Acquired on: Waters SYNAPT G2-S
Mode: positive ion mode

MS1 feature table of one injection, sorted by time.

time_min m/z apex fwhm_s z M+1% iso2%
6.19 461.216 5.4e3 5 - - -
6.19 371.192 4.4e3 12 - - -
6.19 308.122 4.4e3 9 - - -
6.19 611.231 3.6e3 4 - - -
6.19 372.195 2.6e3 6 - - -
6.19 243.149 2.3e3 5 - - -
6.19 537.319 2.1e3 5 - - -
6.19 422.204 1.8e3 15 - - -
6.19 490.253 1.7e3 11 - - -
6.19 403.220 1.6e3 14 - - -
6.19 386.133 1.2e3 4 - - -
6.19 667.308 1.0e3 8 - - -
6.19 568.228 9.2e2 9 - - -
6.21 564.239 5.4e3 7 - - -
6.21 257.090 4.0e3 10 - - -
6.21 655.326 3.7e3 4 - - -
6.21 633.345 3.6e3 7 - - -
6.21 444.291 3.2e3 12 - - -
6.21 542.253 2.4e3 5 - - -
6.21 481.237 2.2e3 13 - - -
6.21 398.154 2.1e3 12 - - -
6.21 457.258 1.9e3 9 - - -
6.21 448.216 1.8e3 21 - - -
6.21 513.277 1.8e3 6 - - -
6.21 415.165 1.7e3 7 - - -
6.21 464.222 1.4e3 8 - - -
6.21 489.227 1.4e3 5 - - -
6.21 503.243 1.3e3 10 - - -
6.21 621.293 1.3e3 8 - - -
6.21 299.167 1.2e3 5 - - -
6.21 130.050 1.0e3 13 - - -
6.21 637.306 8.8e2 6 - - -
6.23 235.108 7.1e3 10 - - -
6.23 298.096 6.7e3 5 - - -
6.23 432.206 3.8e3 6 - - -
6.23 462.219 3.6e3 7 - - -
6.23 376.173 3.5e3 5 - - -
6.23 303.096 3.2e3 7 - - -
6.23 261.090 3.0e3 5 - - -
6.23 286.176 2.6e3 6 - - -
6.23 343.093 2.6e3 5 - - -
6.23 412.115 2.3e3 6 - - -
6.23 136.068 2.2e3 4 - - -
6.23 359.192 1.9e3 17 - - -
6.23 155.082 1.7e3 7 - - -
6.23 213.087 1.6e3 5 - - -
6.23 445.232 1.5e3 7 - - -
6.23 459.197 1.5e3 7 - - -
6.23 346.195 1.5e3 15 - - -
6.23 207.113 1.2e3 13 - - -
6.23 613.249 1.2e3 5 - - -
6.23 503.234 1.1e3 9 - - -
6.23 557.278 9.3e2 7 - - -
6.23 555.234 8.2e2 11 - - -
6.24 497.207 6.3e3 5 - - -
6.24 521.235 4.0e3 6 - - -
6.24 547.270 3.7e3 8 - - -
6.24 620.301 3.5e3 13 - - -
6.24 354.164 3.4e3 8 - - -
6.24 553.224 2.7e3 6 - - -
6.24 457.249 2.4e3 9 - - -
6.24 491.245 2.3e3 7 - - -
6.24 483.916 2.0e3 4 3 133 -
6.24 398.162 1.8e3 10 - - -
6.24 532.260 1.7e3 18 - - -
6.24 381.181 1.6e3 9 - - -
6.24 404.143 1.5e3 9 - - -
6.26 818.360 6.0e3 8 - - -
6.26 455.175 5.3e3 6 - - -
6.26 187.071 3.5e3 7 - - -
6.26 421.205 2.8e3 6 - - -
6.26 573.286 2.7e3 12 - - -
6.26 478.245 2.2e3 5 - - -
6.26 546.180 2.1e3 7 - - -
6.26 300.155 1.7e3 6 - - -
6.26 497.752 1.5e3 10 - - -
6.26 840.342 1.5e3 4 - - -
6.26 374.191 1.4e3 6 - - -
6.26 576.258 1.2e3 11 - - -
6.26 159.076 1.1e3 5 - - -
6.28 253.152 6.1e3 6 1 26 -
6.28 357.211 3.0e3 8 - - -
6.28 380.176 2.3e3 9 - - -
6.28 227.175 2.3e3 13 - - -
6.28 534.247 2.1e3 11 - - -
6.28 429.239 1.9e3 10 - - -
6.28 446.224 1.9e3 15 - - -
6.28 524.243 1.8e3 11 - - -
6.28 400.209 1.7e3 10 - - -
6.28 386.201 1.4e3 16 - - -
6.28 391.164 1.4e3 11 - - -
6.28 380.879 1.4e3 7 - - -
6.30 171.113 4.9e3 8 - - -
6.30 473.225 4.8e3 6 - - -
6.30 575.302 4.5e3 6 - - -
6.30 453.195 3.8e3 10 - - -
6.30 510.252 3.1e3 6 - - -
6.30 466.228 3.1e3 14 - - -
6.30 523.244 2.9e3 10 - - -
6.30 398.213 2.0e3 9 - - -
